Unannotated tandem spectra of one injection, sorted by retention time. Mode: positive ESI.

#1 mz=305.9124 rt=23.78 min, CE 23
60.0530:95 60.8983:84 64.0755:99 79.0828:100 90.0812:100 143.9009:100 247.7388:93

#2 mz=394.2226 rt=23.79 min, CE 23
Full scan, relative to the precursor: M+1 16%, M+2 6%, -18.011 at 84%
52.3948:82 65.1041:86 96.2425:79 103.2822:88 126.2307:81 127.2315:100

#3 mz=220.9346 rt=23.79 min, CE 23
57.3758:14 61.8042:14 64.0924:14 90.9766:100 104.8102:15 117.2900:16 121.6449:14 165.2600:14 176.7259:15

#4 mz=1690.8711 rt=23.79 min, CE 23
253.2164:80 289.4815:80 302.1764:79 302.7255:81 422.7568:100 531.6505:86 1435.0164:91 1447.9752:95 1475.5826:89 1505.3817:85

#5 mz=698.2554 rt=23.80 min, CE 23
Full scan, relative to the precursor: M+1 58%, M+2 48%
219.9375:37 221.0849:63 288.8141:38 295.1033:100 369.1224:88 402.6895:48 428.2512:37 436.0390:43 657.9648:44 684.8103:40

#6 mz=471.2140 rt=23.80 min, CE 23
56.9045:33 314.3193:27 395.0309:27 399.9987:28 471.2154:100

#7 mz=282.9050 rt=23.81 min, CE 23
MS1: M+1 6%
103.8796:51 109.1269:41 145.1651:47 202.0656:100

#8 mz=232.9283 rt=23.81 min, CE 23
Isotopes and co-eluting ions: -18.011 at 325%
63.0019:61 137.9339:61 151.0446:63 232.9283:100

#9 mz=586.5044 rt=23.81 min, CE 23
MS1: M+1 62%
94.8916:100 112.5757:92 125.3775:85 142.9970:97 221.9602:97 240.5468:87

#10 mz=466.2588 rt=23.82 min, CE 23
55.0173:88 56.9837:82 58.0728:82 119.9813:82 186.2028:87 190.9854:90 389.1589:83 393.4498:100 459.0412:96 462.2656:92

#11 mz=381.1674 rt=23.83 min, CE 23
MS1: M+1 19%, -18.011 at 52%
67.9619:8 102.9603:6 104.1375:7 151.1740:6 229.0490:6 240.7682:6 294.1371:7 345.9869:7 359.2170:7 381.1672:100

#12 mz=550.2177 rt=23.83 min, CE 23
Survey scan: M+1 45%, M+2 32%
162.0287:20 197.8453:19 203.0854:100 314.3257:20 482.9418:21 543.8059:21

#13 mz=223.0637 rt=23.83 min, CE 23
68.8861:18 179.8606:13 214.9577:14 223.0637:100

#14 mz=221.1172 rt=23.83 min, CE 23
90.9765:40 110.0503:7 122.1574:7 126.1551:7 190.1445:7 221.1173:100

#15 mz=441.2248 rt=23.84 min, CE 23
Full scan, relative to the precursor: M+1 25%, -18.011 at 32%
106.1464:4 122.0607:4 195.9190:6 278.7958:4 441.2241:100

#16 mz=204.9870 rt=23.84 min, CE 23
55.9121:12 60.9777:12 109.9485:11 204.9869:100

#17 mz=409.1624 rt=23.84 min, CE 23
56.9166:22 78.9849:19 212.0789:18 237.1351:24 318.7930:36 397.1398:22 409.1631:100

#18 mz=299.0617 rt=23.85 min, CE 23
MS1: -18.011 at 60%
111.0442:49 225.1280:100 232.1185:71 299.0626:56

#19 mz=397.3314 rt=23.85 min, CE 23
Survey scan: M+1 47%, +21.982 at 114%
53.9030:29 57.0699:45 76.0542:33 155.1436:44 176.1182:36 178.0648:34 338.1894:36 397.3317:100

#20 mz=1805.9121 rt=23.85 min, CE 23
177.0822:75 223.7162:80 287.8276:79 289.7243:77 375.7272:77 499.0330:79 591.5763:80 601.7867:86 724.2333:88 1355.0918:100

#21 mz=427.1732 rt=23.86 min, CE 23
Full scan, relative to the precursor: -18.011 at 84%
64.0021:18 75.0567:17 152.9016:16 365.4460:17 427.1719:100

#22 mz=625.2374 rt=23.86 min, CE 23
140.8465:90 183.2307:100 227.9330:82 312.9053:93 416.4853:81

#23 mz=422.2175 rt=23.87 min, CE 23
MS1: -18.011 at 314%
93.8683:100 297.9427:75 329.6551:83 391.4552:81 418.9141:85

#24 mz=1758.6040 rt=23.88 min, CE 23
170.4299:75 210.2293:80 381.6133:79 530.7842:81 632.1472:92 1199.7291:100

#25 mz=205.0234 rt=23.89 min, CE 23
61.9966:10 88.9781:10 176.9917:12 205.0230:100

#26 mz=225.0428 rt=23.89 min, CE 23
195.2283:30 225.0430:100

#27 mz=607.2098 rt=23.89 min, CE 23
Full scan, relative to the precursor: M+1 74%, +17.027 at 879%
71.0001:97 105.0164:95 116.8403:100 401.9123:99

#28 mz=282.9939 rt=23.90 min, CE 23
53.9524:76 57.0323:81 127.0456:77 133.9625:75 137.1795:70 209.8186:81 282.9949:100

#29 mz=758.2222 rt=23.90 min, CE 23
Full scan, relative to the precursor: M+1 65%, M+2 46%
149.0452:11 221.0850:13 239.0954:17 281.0508:27 299.0616:100 355.0703:42 359.0287:34 415.0370:36 429.0893:57 503.1078:50

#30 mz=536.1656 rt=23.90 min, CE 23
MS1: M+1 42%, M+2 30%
91.1241:17 194.1161:19 202.0655:36 281.0503:25 299.0616:100 370.8338:19 387.4427:21 407.7717:18 415.0378:35 503.1076:39

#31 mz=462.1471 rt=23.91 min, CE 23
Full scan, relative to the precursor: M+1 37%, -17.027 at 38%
51.9892:84 62.0392:90 64.9930:89 69.9493:84 79.9157:83 80.0711:89 102.1151:100 162.1875:78 210.7932:95 246.7288:93

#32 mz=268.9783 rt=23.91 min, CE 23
54.8280:84 72.0407:84 81.7050:94 127.9273:90 250.7166:100

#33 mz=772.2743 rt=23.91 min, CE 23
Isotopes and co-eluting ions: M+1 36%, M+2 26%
80.9483:86 84.8820:65 95.9316:69 124.1602:68 144.9491:79 175.1115:68 221.0840:100 370.7872:70 493.6769:74

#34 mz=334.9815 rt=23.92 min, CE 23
62.9031:65 105.0017:62 193.2489:66 205.0236:100 327.3503:65

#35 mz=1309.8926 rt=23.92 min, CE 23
335.9389:87 339.3393:90 1031.2751:100 1082.2181:98

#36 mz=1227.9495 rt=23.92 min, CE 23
172.9929:92 503.1582:100 596.0128:92 625.5162:95

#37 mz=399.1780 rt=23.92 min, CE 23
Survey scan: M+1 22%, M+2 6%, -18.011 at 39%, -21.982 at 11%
50.9122:3 57.9326:3 87.9655:3 223.9159:3 399.1776:100

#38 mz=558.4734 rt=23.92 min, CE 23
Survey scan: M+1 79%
163.0166:99 193.5960:100 214.0755:96 234.8615:89 240.4563:86 254.4940:98 259.6000:93

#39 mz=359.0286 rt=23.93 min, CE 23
161.8855:91 206.1706:92 283.1561:99 327.9724:100 332.3809:94 341.1623:99

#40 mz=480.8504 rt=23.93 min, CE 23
62.7969:74 66.5455:79 73.9515:76 80.8209:71 87.5003:84 91.9812:74 94.6988:75 107.2941:67 110.2572:70 282.9056:100

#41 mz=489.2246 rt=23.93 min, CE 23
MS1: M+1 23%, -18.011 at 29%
55.0296:8 82.9079:8 84.0394:6 86.0903:8 115.9235:6 210.9605:8 218.0443:7 489.2247:100

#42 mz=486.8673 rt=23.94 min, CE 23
54.9957:100 341.6965:88 456.8853:84 460.2789:88

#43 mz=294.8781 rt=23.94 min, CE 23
56.1501:77 64.7664:70 164.9207:100 170.2381:71

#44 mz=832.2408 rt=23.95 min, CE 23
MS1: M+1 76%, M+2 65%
164.0169:10 189.8039:10 221.0845:18 281.0511:16 299.0622:30 355.0706:100 359.0293:17 415.0383:16 429.0899:19 806.4967:10

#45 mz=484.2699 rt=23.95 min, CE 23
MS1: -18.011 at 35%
59.0305:67 110.9747:77 121.9141:72 246.7862:69 265.9875:77 275.1468:63 349.6917:67 376.4144:65 484.2760:100

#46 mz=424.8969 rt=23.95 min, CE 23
52.9105:84 60.0000:83 62.9099:92 68.0339:88 104.0339:100 311.0506:98

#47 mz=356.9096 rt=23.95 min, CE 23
82.8162:37 133.6486:44 134.5180:40 153.3022:36 287.0067:100

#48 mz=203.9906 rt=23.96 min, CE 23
69.8876:16 88.9780:19 108.0837:19 203.9909:100

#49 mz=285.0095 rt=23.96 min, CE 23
51.9611:58 121.1486:67 124.1509:69 128.0065:100 267.2953:64

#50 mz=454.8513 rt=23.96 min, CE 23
91.0675:96 113.8973:74 162.1046:78 372.3926:82 444.1019:100

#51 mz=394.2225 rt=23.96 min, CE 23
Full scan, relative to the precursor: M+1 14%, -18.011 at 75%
74.0179:89 78.9722:100 135.0347:94 238.7950:98

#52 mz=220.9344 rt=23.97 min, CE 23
65.9817:16 90.9765:100

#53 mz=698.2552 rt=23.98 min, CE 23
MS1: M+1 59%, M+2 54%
90.9914:40 221.0848:66 230.0004:37 239.0956:62 281.0521:47 295.1033:100 369.1207:68 395.7919:39 608.2376:42 664.6285:47

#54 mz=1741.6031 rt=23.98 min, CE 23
194.9893:70 270.8299:72 305.9336:87 408.2519:82 483.9336:81 516.5516:83 724.1022:90 1164.1836:91 1272.3179:100

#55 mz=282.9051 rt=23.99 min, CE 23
50.1090:83 54.2079:85 58.0671:78 65.1316:90 79.6259:96 96.2793:91 136.3269:100

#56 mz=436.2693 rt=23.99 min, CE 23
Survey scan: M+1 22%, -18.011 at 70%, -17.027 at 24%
64.9671:100 224.7964:84 266.9446:81 348.0495:96 353.2276:90 388.2615:96

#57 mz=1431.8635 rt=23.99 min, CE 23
158.9017:62 202.0886:100 820.4335:65 872.9916:61

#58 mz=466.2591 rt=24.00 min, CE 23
55.4051:57 57.2924:58 66.4147:69 106.3859:58 152.2793:52 197.0522:53 202.0902:100 304.6128:55

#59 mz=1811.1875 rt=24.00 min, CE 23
315.5170:90 318.8024:79 414.0891:92 642.5089:81 1186.0419:88 1203.3278:94 1331.1952:99 1740.0712:100

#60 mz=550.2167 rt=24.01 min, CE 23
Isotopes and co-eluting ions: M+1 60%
62.1345:83 64.0260:93 76.8021:100 77.9895:95 101.8399:88 262.4660:97 317.7088:94

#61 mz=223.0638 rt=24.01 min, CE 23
98.9623:16 114.9815:15 118.8726:15 223.0638:100

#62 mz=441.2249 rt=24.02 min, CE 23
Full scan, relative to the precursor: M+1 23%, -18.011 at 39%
68.0895:5 72.0791:6 75.9695:4 87.9753:4 224.8944:5 226.8499:4 256.7592:4 441.2244:100

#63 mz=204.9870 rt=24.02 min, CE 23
61.9017:14 88.9784:16 182.8143:12 204.9868:100

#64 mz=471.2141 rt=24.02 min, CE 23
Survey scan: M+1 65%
58.5014:32 63.1669:27 88.7072:32 92.0559:27 113.6822:29 117.6193:31 135.2379:31 169.2416:28 202.7561:26 471.2145:100

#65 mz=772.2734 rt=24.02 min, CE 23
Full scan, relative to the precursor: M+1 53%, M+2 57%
97.1379:97 102.2828:89 105.8222:92 125.5910:100 129.7563:99 155.5069:94 190.3941:90 629.3466:97 706.7355:85

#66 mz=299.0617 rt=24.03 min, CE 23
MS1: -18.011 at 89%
94.1235:66 112.8688:52 225.1281:100 269.8806:55 299.0621:93

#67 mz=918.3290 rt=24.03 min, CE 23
97.1562:59 150.3807:52 202.0886:100 508.6618:63

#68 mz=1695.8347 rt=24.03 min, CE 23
170.5507:79 191.8664:74 262.7047:85 355.5829:79 478.6020:82 484.9865:78 589.4216:80 746.1805:85 1456.7009:100

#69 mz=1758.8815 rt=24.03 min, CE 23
194.1425:98 387.3520:99 540.4801:94 545.4072:99 810.4859:100 1421.1897:97

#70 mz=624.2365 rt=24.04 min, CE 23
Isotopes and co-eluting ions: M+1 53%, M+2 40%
88.9779:54 295.1031:100 364.0732:44 420.2057:49 607.8785:55

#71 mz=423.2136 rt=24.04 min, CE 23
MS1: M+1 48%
54.9511:11 72.0688:10 111.9329:11 423.2137:100

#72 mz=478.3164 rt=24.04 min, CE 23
52.0922:86 62.7552:82 63.7100:90 89.5020:91 92.0289:100 151.8357:87 155.2600:93 313.1440:94

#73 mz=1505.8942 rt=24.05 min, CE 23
204.1920:83 240.8497:90 243.9490:98 558.5690:93 568.7356:91 615.0460:86 967.0706:100

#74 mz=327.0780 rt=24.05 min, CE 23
93.1036:38 114.9446:40 164.1125:46 168.9760:44 173.0874:52 202.0887:79 244.0120:44 325.2872:41 327.0782:100

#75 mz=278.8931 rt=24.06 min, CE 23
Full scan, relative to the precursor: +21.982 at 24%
129.0623:99 169.5239:100 250.6789:90 267.4582:94

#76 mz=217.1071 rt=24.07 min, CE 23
51.0411:20 76.0527:20 123.0758:20 155.0703:25 175.9675:18 202.8174:16 217.1062:100

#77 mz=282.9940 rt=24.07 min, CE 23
98.1286:66 133.0116:83 159.9485:84 164.1799:66 215.1649:100 253.8918:82

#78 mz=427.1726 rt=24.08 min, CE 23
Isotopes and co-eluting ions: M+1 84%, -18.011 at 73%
152.8603:20 281.3315:18 365.1808:17 427.1721:100

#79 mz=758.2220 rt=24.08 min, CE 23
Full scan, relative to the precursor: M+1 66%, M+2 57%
167.0558:16 221.0852:14 239.0952:18 281.0510:29 299.0617:100 355.0701:46 359.0287:34 415.0364:40 429.0891:55 503.1071:47

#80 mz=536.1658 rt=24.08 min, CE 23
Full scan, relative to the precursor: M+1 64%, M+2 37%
57.0742:33 64.9912:33 128.0255:34 281.0509:61 295.3205:31 299.0622:100 415.0365:72

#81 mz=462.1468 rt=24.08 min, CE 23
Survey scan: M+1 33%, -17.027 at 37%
50.5939:83 53.2470:86 56.0774:78 58.7611:91 62.2975:91 65.8049:100 66.3607:82 68.1443:78 81.8625:74 143.9056:88

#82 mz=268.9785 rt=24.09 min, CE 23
51.0633:96 78.9223:96 103.1221:99 214.7857:100

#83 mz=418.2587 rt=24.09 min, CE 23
61.0725:76 71.0103:96 91.9971:77 242.1896:86 255.7641:76 288.3016:100

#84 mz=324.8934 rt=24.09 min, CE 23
92.1014:94 121.0486:84 172.8216:100 295.8551:96

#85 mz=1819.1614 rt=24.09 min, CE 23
159.8500:72 161.8585:75 178.4840:70 207.6786:78 280.7342:75 640.5002:84 688.7139:73 1096.4434:79 1296.3046:100

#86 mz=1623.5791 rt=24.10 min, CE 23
157.8651:85 200.2924:100 758.8430:85

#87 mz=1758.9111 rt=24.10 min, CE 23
176.4112:67 184.1992:54 185.6497:60 202.0887:100 316.5790:62 796.0665:57 840.5681:57 1026.5544:65 1119.4406:60 1180.2814:65

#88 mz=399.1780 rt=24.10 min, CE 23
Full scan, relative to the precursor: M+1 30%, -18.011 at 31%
57.0435:3 81.9586:2 202.0668:5 240.9226:2 372.0423:3 399.1774:100

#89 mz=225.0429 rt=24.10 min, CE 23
59.0686:56 225.0427:100

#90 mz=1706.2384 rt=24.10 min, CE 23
206.6297:90 242.9384:88 244.1725:83 247.2341:77 260.2599:82 290.9006:79 400.6526:87 557.4598:85 967.8229:100 1480.1177:100

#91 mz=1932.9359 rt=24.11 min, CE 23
206.6781:70 211.7053:70 236.5826:77 394.6828:80 449.9750:74 706.6777:80 842.1359:100 863.4446:78 954.8796:75 1923.8011:87

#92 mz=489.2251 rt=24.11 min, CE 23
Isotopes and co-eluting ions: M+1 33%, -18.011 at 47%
131.0857:8 205.9676:10 395.3888:11 477.5501:10 489.2250:100

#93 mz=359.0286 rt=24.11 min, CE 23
85.0239:83 117.9655:88 133.0397:89 326.0222:100

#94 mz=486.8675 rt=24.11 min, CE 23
57.3958:86 70.5976:81 82.1412:90 102.0044:97 105.2710:100 152.1923:82 179.8188:83 189.2808:85 303.6293:79

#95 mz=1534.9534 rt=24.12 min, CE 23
150.7421:92 160.5346:74 180.4281:82 200.8456:87 223.8344:75 318.3727:80 405.3382:89 615.6995:100 688.4533:86 697.2004:84

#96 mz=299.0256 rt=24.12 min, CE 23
53.8936:100 112.1152:91 117.1007:81 157.0392:89 236.2327:96

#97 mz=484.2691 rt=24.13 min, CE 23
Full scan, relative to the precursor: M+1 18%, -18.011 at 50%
65.9943:39 123.0933:42 433.8330:42 484.2747:100

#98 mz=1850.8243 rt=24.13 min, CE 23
594.5038:100

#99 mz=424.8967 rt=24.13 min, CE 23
64.9882:98 76.0202:91 104.1408:100 217.0951:76 241.9995:80 297.2099:79 316.3001:90 399.7541:86

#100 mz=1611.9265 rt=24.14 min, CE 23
203.6746:76 258.7514:88 316.3871:79 423.5486:85 624.8372:100 735.9304:89 872.7123:77 1414.1359:82

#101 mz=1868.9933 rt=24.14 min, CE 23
198.0366:87 209.8508:86 220.5811:81 256.6091:86 299.0151:85 525.8866:88 574.6683:77 623.4774:77 1223.2771:100 1569.3915:83

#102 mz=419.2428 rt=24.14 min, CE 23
53.9060:86 55.9889:100 90.9534:83 130.1314:90 146.1804:93 215.2234:91 325.3178:90

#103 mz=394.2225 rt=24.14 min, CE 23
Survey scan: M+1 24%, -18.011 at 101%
90.0567:76 106.0623:78 136.0331:80 210.1966:75 229.9760:91 251.0797:64 269.7287:68 289.1531:84 308.3580:100

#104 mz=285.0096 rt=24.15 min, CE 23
105.0536:84 142.8496:79 169.0284:100 215.2055:86 242.0903:84

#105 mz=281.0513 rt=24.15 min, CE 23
51.0402:39 93.0683:45 281.0513:100

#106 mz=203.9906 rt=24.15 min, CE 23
51.0556:13 66.9278:17 81.9936:13 88.9781:15 203.9904:100

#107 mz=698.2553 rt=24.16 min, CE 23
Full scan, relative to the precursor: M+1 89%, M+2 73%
88.9237:27 98.9902:29 107.9663:30 120.9953:35 221.0845:42 225.0437:34 239.0954:58 266.8398:29 295.1030:100 410.7124:31

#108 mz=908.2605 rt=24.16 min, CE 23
96.9446:80 105.8542:79 106.9342:84 107.9670:97 192.9568:88 226.8137:100 347.3914:84 464.6673:93 480.3339:78 626.1265:88

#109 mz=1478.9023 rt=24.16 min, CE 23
269.2990:80 440.3402:80 442.2474:84 612.5521:100 987.0361:89 1030.7952:79

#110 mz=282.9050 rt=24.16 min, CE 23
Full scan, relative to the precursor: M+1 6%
50.8996:82 97.1076:98 97.9018:84 173.1703:86 204.1819:90 268.2081:91 269.1679:100

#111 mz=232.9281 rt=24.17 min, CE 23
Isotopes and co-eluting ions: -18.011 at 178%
232.9274:52 233.0548:100 233.1534:38 233.1898:31

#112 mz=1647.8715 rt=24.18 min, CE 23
200.2324:61 204.6445:67 233.7119:68 281.5381:100 359.1308:84 435.2856:64 464.6691:67 485.8466:67 887.7755:74 1112.4581:72

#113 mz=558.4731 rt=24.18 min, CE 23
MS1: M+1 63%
109.9861:66 178.8913:74 215.1339:67 221.1051:67 351.7327:100 367.8101:72

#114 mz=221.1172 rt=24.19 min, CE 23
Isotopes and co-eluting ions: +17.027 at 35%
79.1103:6 90.9765:29 221.1170:100

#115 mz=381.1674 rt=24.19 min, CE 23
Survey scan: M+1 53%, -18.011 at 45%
103.0751:6 191.0564:7 240.8157:8 262.9568:6 381.1675:100

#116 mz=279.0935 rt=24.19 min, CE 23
50.6375:28 53.3447:24 83.8096:23 90.9060:23 179.7148:25 279.0935:100

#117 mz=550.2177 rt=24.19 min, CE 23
93.9696:95 136.0929:93 179.8374:98 388.6846:92 452.5006:100 483.9113:97

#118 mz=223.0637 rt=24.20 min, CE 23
146.0015:14 182.2272:11 183.8998:11 223.0634:100

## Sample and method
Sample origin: Homo sapiens
MS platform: Thermo Orbitrap Exploris 240
Run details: treatment: mock infection; strain: HFF-hTERT fibroblasts; material: cultured fibroblast cells; time: 24 hours post infection; infection status: Uninfected
Data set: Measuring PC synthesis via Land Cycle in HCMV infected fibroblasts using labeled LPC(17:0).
